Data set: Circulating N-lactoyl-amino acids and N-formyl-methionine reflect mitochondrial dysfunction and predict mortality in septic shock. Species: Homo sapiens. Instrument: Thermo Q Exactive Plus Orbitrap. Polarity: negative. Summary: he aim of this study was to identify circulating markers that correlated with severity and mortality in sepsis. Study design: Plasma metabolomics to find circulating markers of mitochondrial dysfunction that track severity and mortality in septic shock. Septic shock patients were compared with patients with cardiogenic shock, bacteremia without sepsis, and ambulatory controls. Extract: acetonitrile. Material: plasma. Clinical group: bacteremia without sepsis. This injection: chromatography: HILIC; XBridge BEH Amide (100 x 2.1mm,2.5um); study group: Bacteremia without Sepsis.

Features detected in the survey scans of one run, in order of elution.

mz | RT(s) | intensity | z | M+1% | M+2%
325.202 | 99 | 6.4e4 | - | - | -
329.234 | 99 | 5.6e4 | - | - | -
886.618 | 99 | 5.3e4 | - | - | -
336.160 | 100 | 6.3e5 | 2 | 33 | -
267.631 | 100 | 1.8e5 | - | - | -
213.186 | 100 | 1.0e5 | - | - | -
263.129 | 100 | 9.9e4 | - | - | -
626.346 | 100 | 7.7e4 | - | - | -
582.378 | 101 | 7.2e5 | 1 | 35 | -
177.041 | 101 | 3.2e5 | - | - | -
299.639 | 101 | 2.0e5 | - | - | -
207.052 | 101 | 1.8e5 | - | - | -
600.285 | 101 | 1.6e5 | - | - | -
397.223 | 101 | 1.2e5 | - | - | -
565.362 | 101 | 1.1e5 | - | - | -
609.365 | 101 | 9.2e4 | - | - | -
253.135 | 101 | 7.6e4 | - | - | -
297.125 | 101 | 7.1e4 | - | - | -
635.380 | 101 | 6.8e4 | - | - | -
381.156 | 103 | 7.7e5 | 1 | 18 | -
449.255 | 103 | 7.5e5 | 1 | 27 | -
493.244 | 103 | 7.0e5 | 1 | 31 | -
578.347 | 103 | 5.3e5 | 1 | 31 | -
580.362 | 103 | 5.3e5 | 1 | 36 | -
261.631 | 103 | 2.3e5 | 2 | 30 | -
510.253 | 103 | 1.6e5 | 1 | 41 | -
300.200 | 103 | 1.4e5 | - | - | -
444.151 | 103 | 1.1e5 | - | - | -
561.331 | 103 | 9.3e4 | - | - | -
563.346 | 103 | 7.2e4 | - | - | -
624.387 | 103 | 5.7e4 | - | - | -
585.352 | 103 | 4.7e4 | - | - | -
537.331 | 104 | 4.5e5 | 1 | 24 | -
512.269 | 104 | 4.2e5 | 1 | 29 | -
557.320 | 104 | 3.5e5 | - | - | -
524.278 | 104 | 3.4e5 | 1 | 32 | -
480.309 | 104 | 2.8e5 | 1 | 22 | -
512.250 | 104 | 1.8e5 | 1 | 28 | -
556.240 | 104 | 1.7e5 | 1 | 29 | -
478.294 | 104 | 1.6e5 | - | - | -
500.278 | 104 | 1.4e5 | - | - | -
370.135 | 104 | 9.8e4 | - | - | -
341.170 | 104 | 8.3e4 | - | - | -
552.331 | 104 | 7.1e4 | - | - | -
475.328 | 104 | 5.8e4 | - | - | -
540.330 | 104 | 5.0e4 | - | - | -
143.991 | 104 | 4.2e4 | - | - | -
171.020 | 104 | 4.2e4 | - | - | -
255.115 | 104 | 4.1e4 | - | - | -
653.391 | 104 | 3.8e4 | - | - | -
262.070 | 105 | 4.5e5 | - | - | -
298.185 | 105 | 4.3e4 | - | - | -
327.154 | 105 | 3.7e4 | - | - | -
129.076 | 105 | 3.1e4 | - | - | -
476.278 | 106 | 2.5e5 | 1 | 22 | -
819.552 | 106 | 2.0e5 | 1 | 51 | -
426.214 | 106 | 1.7e5 | - | - | -
452.279 | 106 | 1.2e5 | - | - | -
821.567 | 106 | 1.1e5 | 1 | 48 | 20
161.914 | 106 | 1.1e5 | - | - | -
847.582 | 106 | 1.0e5 | 1 | 51 | -
243.899 | 106 | 8.1e4 | - | - | -
260.623 | 106 | 4.6e4 | - | - | -
191.056 | 106 | 4.5e4 | - | - | -
131.035 | 106 | 3.7e4 | - | - | -
129.052 | 107 | 3.4e5 | - | - | -
162.940 | 107 | 7.5e4 | - | - | -
594.373 | 107 | 4.1e4 | - | - | -
112.052 | 107 | 3.8e4 | - | - | -
869.674 | 107 | 3.0e4 | - | - | -
214.033 | 109 | 7.3e4 | - | - | -
512.214 | 110 | 3.2e5 | 1 | 26 | -
138.020 | 110 | 5.6e4 | - | - | -
153.019 | 110 | 4.9e4 | - | - | -
223.065 | 110 | 4.6e4 | - | - | -
124.008 | 110 | 4.4e4 | - | - | -
464.973 | 110 | 4.2e4 | - | - | -
263.067 | 110 | 4.1e4 | - | - | -
733.550 | 110 | 3.8e4 | - | - | -
430.296 | 110 | 3.7e4 | - | - | -
430.245 | 110 | 3.3e4 | - | - | -
200.093 | 110 | 3.2e4 | - | - | -
462.976 | 110 | 3.1e4 | - | - | -
394.056 | 111 | 3.6e5 | 1 | 14 | -
268.998 | 111 | 2.0e5 | - | - | -
149.061 | 111 | 6.7e4 | - | - | -
861.549 | 111 | 6.3e4 | - | - | -
129.031 | 111 | 6.0e4 | - | - | -
458.003 | 111 | 5.0e4 | - | - | -
93.997 | 111 | 4.7e4 | - | - | -
460.000 | 111 | 4.2e4 | - | - | -
398.124 | 111 | 3.5e4 | - | - | -
257.070 | 111 | 3.4e4 | - | - | -
171.986 | 111 | 3.3e4 | - | - | -
222.114 | 111 | 3.2e4 | - | - | -
601.289 | 111 | 3.1e4 | - | - | -
239.129 | 112 | 3.8e5 | 1 | 16 | -
117.030 | 112 | 3.0e5 | - | - | -
171.103 | 112 | 1.7e5 | - | - | -
88.012 | 112 | 1.5e5 | - | - | -
427.270 | 112 | 1.3e5 | 1 | 26 | -
113.097 | 112 | 1.1e5 | - | - | -
164.035 | 112 | 8.5e4 | - | - | -
274.080 | 112 | 5.7e4 | - | - | -
101.981 | 112 | 4.6e4 | - | - | -
275.647 | 112 | 4.5e4 | - | - | -
133.051 | 112 | 3.5e4 | - | - | -
133.992 | 112 | 3.5e4 | - | - | -
216.078 | 112 | 3.3e4 | - | - | -
172.088 | 112 | 2.8e4 | - | - | -
211.084 | 113 | 5.2e5 | 1 | 9 | -
193.051 | 113 | 2.1e5 | 1 | 11 | -
188.072 | 113 | 2.1e5 | - | - | -
197.118 | 113 | 1.5e5 | - | - | -
134.007 | 113 | 1.3e5 | - | - | -
331.061 | 113 | 1.1e5 | - | - | -
122.025 | 113 | 7.5e4 | - | - | -
132.868 | 113 | 7.4e4 | - | - | -
166.015 | 113 | 4.9e4 | - | - | -
323.626 | 113 | 4.5e4 | - | - | -
577.375 | 113 | 3.1e4 | - | - | -
243.056 | 113 | 3.0e4 | - | - | -
193.087 | 115 | 1.1e5 | - | - | -
175.025 | 115 | 7.8e4 | - | - | -
135.895 | 115 | 7.1e4 | - | - | -
134.865 | 115 | 4.0e4 | - | - | -
171.056 | 115 | 3.4e4 | - | - | -
369.034 | 115 | 3.3e4 | - | - | -
87.045 | 116 | 5.1e5 | - | - | -
222.992 | 116 | 1.7e5 | - | - | -
115.044 | 116 | 1.0e5 | - | - | -
168.981 | 116 | 5.2e4 | - | - | -
83.037 | 116 | 3.6e4 | - | - | -
132.900 | 116 | 3.2e4 | - | - | -
199.018 | 116 | 2.9e4 | - | - | -
137.892 | 116 | 2.8e4 | - | - | -
205.044 | 117 | 7.5e5 | 1 | 14 | 5
262.572 | 117 | 9.4e4 | - | - | -
367.037 | 117 | 9.2e4 | - | - | -
293.065 | 117 | 4.3e4 | - | - | -
140.035 | 117 | 4.2e4 | - | - | -
175.113 | 117 | 3.7e4 | - | - | -
200.129 | 117 | 3.7e4 | - | - | -
167.837 | 117 | 3.6e4 | - | - | -
213.017 | 117 | 3.2e4 | - | - | -
146.082 | 117 | 2.7e4 | - | - | -
97.030 | 117 | 2.7e4 | - | - | -
134.895 | 118 | 6.1e5 | - | - | -
391.286 | 118 | 2.5e5 | 1 | 28 | -
136.892 | 118 | 1.9e5 | - | - | -
227.129 | 118 | 1.5e5 | - | - | -
296.039 | 118 | 1.3e5 | - | - | -
197.043 | 118 | 1.1e5 | - | - | -
225.113 | 118 | 9.8e4 | - | - | -
109.029 | 118 | 6.2e4 | - | - | -
271.094 | 118 | 5.9e4 | - | - | -
242.176 | 118 | 5.9e4 | - | - | -
160.040 | 118 | 5.6e4 | - | - | -
189.053 | 118 | 4.3e4 | - | - | -
186.077 | 118 | 3.8e4 | - | - | -
183.066 | 118 | 3.8e4 | - | - | -
96.970 | 118 | 3.7e4 | - | - | -
189.041 | 118 | 3.6e4 | - | - | -
169.834 | 118 | 3.6e4 | - | - | -
818.555 | 118 | 3.3e4 | - | - | -
119.947 | 118 | 3.3e4 | - | - | -
251.054 | 118 | 3.3e4 | - | - | -
416.022 | 118 | 3.1e4 | - | - | -
329.115 | 118 | 2.9e4 | - | - | -
155.033 | 120 | 5.6e4 | - | - | -
179.071 | 120 | 5.4e4 | - | - | -
221.067 | 120 | 5.0e4 | - | - | -
250.109 | 120 | 4.7e4 | - | - | -
223.055 | 120 | 4.3e4 | - | - | -
233.043 | 120 | 4.0e4 | - | - | -
116.072 | 120 | 3.6e4 | - | - | -
269.020 | 120 | 3.4e4 | - | - | -
463.307 | 120 | 3.4e4 | - | - | -
233.155 | 120 | 3.3e4 | - | - | -
295.044 | 120 | 2.9e4 | - | - | -
120.057 | 120 | 2.8e4 | - | - | -
179.035 | 121 | 1.5e5 | - | - | -
253.070 | 121 | 3.0e4 | - | - | -
283.076 | 121 | 3.0e4 | - | - | -
147.045 | 122 | 1.1e5 | - | - | -
163.897 | 122 | 1.1e5 | - | - | -
163.051 | 122 | 7.9e4 | - | - | -
127.076 | 122 | 7.4e4 | - | - | -
412.985 | 122 | 7.0e4 | - | - | -
369.156 | 122 | 3.5e4 | - | - | -
529.145 | 123 | 1.3e5 | - | - | -
531.143 | 123 | 1.3e5 | - | - | -
451.307 | 123 | 1.2e5 | 1 | 28 | -
351.020 | 123 | 5.9e4 | - | - | -
353.018 | 123 | 4.9e4 | - | - | -
158.939 | 123 | 3.3e4 | - | - | -
80.941 | 124 | 6.8e4 | - | - | -
557.175 | 124 | 6.6e4 | - | - | -
187.098 | 124 | 3.1e4 | - | - | -
132.997 | 124 | 2.9e4 | - | - | -
151.040 | 126 | 1.7e5 | - | - | -
885.550 | 126 | 9.7e4 | 1 | 65 | -
559.173 | 126 | 7.5e4 | - | - | -
243.765 | 126 | 6.2e4 | - | - | -
264.921 | 126 | 3.6e4 | - | - | -
185.155 | 126 | 2.8e4 | - | - | -
493.108 | 126 | 2.8e4 | - | - | -
145.087 | 127 | 1.7e5 | - | - | -
331.130 | 127 | 1.1e5 | - | - | -
413.054 | 127 | 8.4e4 | - | - | -
78.896 | 127 | 8.2e4 | - | - | -
290.988 | 127 | 6.8e4 | - | - | -
222.765 | 127 | 6.8e4 | - | - | -
606.183 | 127 | 6.5e4 | - | - | -
356.876 | 127 | 5.0e4 | - | - | -
255.965 | 127 | 4.3e4 | - | - | -
162.920 | 127 | 3.7e4 | - | - | -
426.055 | 127 | 3.4e4 | - | - | -
263.632 | 127 | 3.2e4 | - | - | -
425.082 | 127 | 3.0e4 | - | - | -
241.768 | 127 | 2.8e4 | - | - | -
234.110 | 127 | 2.8e4 | - | - | -
184.823 | 128 | 7.7e5 | - | - | -
115.004 | 128 | 7.3e5 | 1 | 5 | -
573.171 | 128 | 4.4e5 | 1 | 29 | 104
160.843 | 128 | 3.2e5 | - | - | -
461.082 | 128 | 2.9e5 | 1 | 24 | 95
447.206 | 128 | 2.7e5 | 1 | 25 | -
603.181 | 128 | 2.1e5 | - | - | -
162.841 | 128 | 1.6e5 | - | - | -
198.799 | 128 | 1.5e5 | - | - | -
158.845 | 128 | 1.4e5 | - | - | -
206.082 | 128 | 1.3e5 | - | - | -
177.870 | 128 | 1.3e5 | - | - | -
220.894 | 128 | 1.1e5 | - | - | -
127.040 | 128 | 9.9e4 | - | - | -
216.898 | 128 | 9.3e4 | - | - | -
861.550 | 128 | 8.3e4 | - | - | -
196.801 | 128 | 7.6e4 | - | - | -
176.850 | 128 | 7.4e4 | - | - | -
197.046 | 128 | 7.0e4 | - | - | -
74.025 | 128 | 6.9e4 | - | - | -
292.986 | 128 | 6.6e4 | - | - | -
228.954 | 128 | 5.1e4 | - | - | -
479.147 | 128 | 4.9e4 | - | - | -
167.852 | 128 | 4.2e4 | - | - | -
226.956 | 128 | 4.2e4 | - | - | -
836.480 | 128 | 3.4e4 | - | - | -
561.207 | 128 | 3.2e4 | - | - | -
266.919 | 128 | 3.2e4 | - | - | -
223.125 | 128 | 2.8e4 | - | - | -
302.682 | 128 | 2.8e4 | - | - | -
317.099 | 128 | 2.7e4 | - | - | -
100.004 | 129 | 4.5e5 | - | - | -
337.004 | 129 | 4.0e5 | 1 | 9 | 91
218.896 | 129 | 1.8e5 | - | - | -
323.125 | 129 | 1.0e5 | - | - | -
200.797 | 129 | 8.1e4 | - | - | -
284.733 | 129 | 5.5e4 | - | - | -
113.061 | 129 | 5.2e4 | - | - | -
224.763 | 129 | 4.8e4 | - | - | -
477.149 | 129 | 4.7e4 | - | - | -
358.874 | 129 | 4.6e4 | - | - | -
80.920 | 129 | 4.2e4 | - | - | -
157.062 | 129 | 3.0e4 | - | - | -
179.844 | 131 | 1.4e5 | - | - | -
411.056 | 131 | 1.1e5 | - | - | -
179.868 | 131 | 6.5e4 | - | - | -
175.872 | 131 | 6.2e4 | - | - | -
147.066 | 131 | 5.9e4 | - | - | -
169.850 | 131 | 5.2e4 | - | - | -
451.080 | 131 | 4.5e4 | - | - | -
304.680 | 131 | 3.0e4 | - | - | -
434.292 | 131 | 2.9e4 | - | - | -
336.160 | 132 | 3.6e5 | 2 | 42 | -
605.179 | 132 | 2.1e5 | - | - | -
181.842 | 132 | 1.3e5 | - | - | -
78.917 | 132 | 1.2e5 | - | - | -
576.172 | 132 | 1.2e5 | 1 | 25 | -
78.921 | 132 | 1.1e5 | - | - | -
199.134 | 132 | 1.0e5 | - | - | -
268.639 | 132 | 9.5e4 | - | - | -
576.250 | 132 | 8.1e4 | - | - | -
574.252 | 132 | 7.9e4 | - | - | -
78.942 | 132 | 7.0e4 | - | - | -
93.035 | 132 | 6.5e4 | - | - | -
178.848 | 132 | 6.4e4 | - | - | -
635.380 | 132 | 6.2e4 | - | - | -
286.731 | 132 | 6.1e4 | - | - | -
303.681 | 132 | 4.7e4 | - | - | -
862.553 | 132 | 4.7e4 | - | - | -
609.365 | 132 | 4.6e4 | - | - | -
181.928 | 132 | 3.8e4 | - | - | -
449.082 | 132 | 3.7e4 | - | - | -
84.029 | 132 | 3.6e4 | - | - | -
444.052 | 132 | 3.0e4 | - | - | -
133.071 | 132 | 3.0e4 | - | - | -
222.122 | 133 | 5.2e5 | - | - | -
232.975 | 133 | 3.6e5 | 1 | 7 | -
230.978 | 133 | 3.4e5 | - | - | -
529.181 | 133 | 2.4e5 | 1 | 31 | 107
122.033 | 133 | 9.6e4 | - | - | -
257.078 | 133 | 9.4e4 | - | - | -
268.930 | 133 | 7.3e4 | - | - | -
120.909 | 133 | 7.2e4 | - | - | -
270.928 | 133 | 6.7e4 | - | - | -
197.057 | 133 | 6.3e4 | - | - | -
604.185 | 133 | 6.1e4 | - | - | -
78.943 | 133 | 5.8e4 | - | - | -
390.980 | 133 | 4.2e4 | - | - | -
104.026 | 133 | 4.1e4 | - | - | -
415.054 | 133 | 4.0e4 | - | - | -
305.679 | 133 | 3.3e4 | - | - | -
160.922 | 133 | 3.2e4 | - | - | -
355.168 | 133 | 3.0e4 | - | - | -
296.688 | 133 | 2.9e4 | - | - | -
189.004 | 134 | 3.6e5 | - | - | -
117.019 | 134 | 2.1e5 | - | - | -
582.378 | 134 | 1.9e5 | - | - | -
161.009 | 134 | 1.1e5 | - | - | -
267.631 | 134 | 8.6e4 | - | - | -
301.684 | 134 | 4.9e4 | - | - | -
335.152 | 134 | 3.8e4 | - | - | -
417.052 | 134 | 3.6e4 | - | - | -
298.185 | 134 | 3.2e4 | - | - | -
160.992 | 134 | 3.1e4 | - | - | -
119.050 | 135 | 2.1e5 | - | - | -
373.177 | 135 | 1.5e5 | 1 | 27 | -
78.922 | 135 | 7.6e4 | - | - | -
118.911 | 135 | 6.9e4 | - | - | -
194.057 | 135 | 5.8e4 | - | - | -
204.931 | 135 | 3.4e4 | - | - | -
254.117 | 135 | 3.2e4 | - | - | -
449.255 | 137 | 3.9e5 | 1 | 28 | -
177.129 | 137 | 3.4e5 | 1 | 15 | -
578.347 | 137 | 1.7e5 | - | - | -
157.102 | 137 | 1.7e5 | 1 | 15 | -
135.045 | 137 | 1.3e5 | - | - | -
91.056 | 137 | 8.7e4 | - | - | -
105.038 | 137 | 6.3e4 | - | - | -
78.922 | 137 | 5.8e4 | - | - | -
136.878 | 137 | 5.4e4 | - | - | -
388.982 | 137 | 3.6e4 | - | - | -
115.015 | 137 | 3.4e4 | - | - | -
565.362 | 137 | 3.1e4 | - | - | -
135.020 | 137 | 2.9e4 | - | - | -
253.083 | 137 | 2.7e4 | - | - | -
440.063 | 138 | 4.5e5 | 1 | 16 | 81
111.020 | 138 | 3.2e5 | - | - | -
510.253 | 138 | 2.3e5 | - | - | -
580.362 | 138 | 1.3e5 | 1 | 38 | -
303.122 | 138 | 1.3e5 | - | - | -
165.894 | 138 | 1.1e5 | - | - | -
113.036 | 138 | 1.0e5 | - | - | -
318.017 | 138 | 8.8e4 | - | - | -
316.019 | 138 | 8.8e4 | - | - | -
480.310 | 138 | 8.4e4 | - | - | -
311.223 | 138 | 8.0e4 | - | - | -
513.343 | 138 | 6.6e4 | - | - | -
140.072 | 138 | 5.7e4 | - | - | -
138.875 | 138 | 5.1e4 | - | - | -
132.058 | 138 | 4.4e4 | - | - | -
275.108 | 138 | 3.8e4 | - | - | -
335.223 | 138 | 3.3e4 | - | - | -
345.156 | 138 | 3.0e4 | - | - | -
218.046 | 138 | 2.8e4 | - | - | -
189.053 | 138 | 2.8e4 | - | - | -
563.347 | 138 | 2.7e4 | - | - | -
319.005 | 139 | 7.1e5 | 1 | 10 | 103
537.331 | 139 | 1.3e5 | 1 | 29 | -
582.263 | 139 | 1.3e5 | 1 | 29 | -
317.107 | 139 | 1.1e5 | - | - | -
163.897 | 139 | 9.8e4 | - | - | -
183.027 | 139 | 9.4e4 | - | - | -
124.040 | 139 | 9.0e4 | - | - | -
580.243 | 139 | 8.8e4 | - | - | -
316.147 | 139 | 8.5e4 | - | - | -
443.244 | 139 | 4.2e4 | - | - | -
179.997 | 139 | 4.1e4 | - | - | -
187.028 | 139 | 3.3e4 | - | - | -
535.253 | 139 | 2.8e4 | - | - | -
561.331 | 139 | 2.8e4 | - | - | -
475.328 | 139 | 2.7e4 | - | - | -
552.331 | 139 | 2.7e4 | - | - | -
167.083 | 140 | 6.3e5 | 1 | 9 | -
523.255 | 140 | 4.2e5 | 1 | 28 | -
403.143 | 140 | 2.3e5 | 1 | 27 | -
181.051 | 140 | 2.3e5 | 1 | 11 | -
406.142 | 140 | 1.4e5 | 1 | 19 | -
106.044 | 140 | 8.3e4 | - | - | -
462.168 | 140 | 6.1e4 | - | - | -
139.051 | 140 | 4.1e4 | - | - | -
289.039 | 140 | 3.3e4 | - | - | -
172.142 | 140 | 3.1e4 | - | - | -
716.451 | 140 | 2.9e4 | - | - | -
554.346 | 141 | 7.6e5 | 1 | 33 | 6
524.278 | 141 | 1.2e5 | 1 | 29 | -
396.113 | 141 | 1.1e5 | - | - | -
243.100 | 141 | 9.7e4 | - | - | -
370.135 | 141 | 6.9e4 | 2 | 50 | -
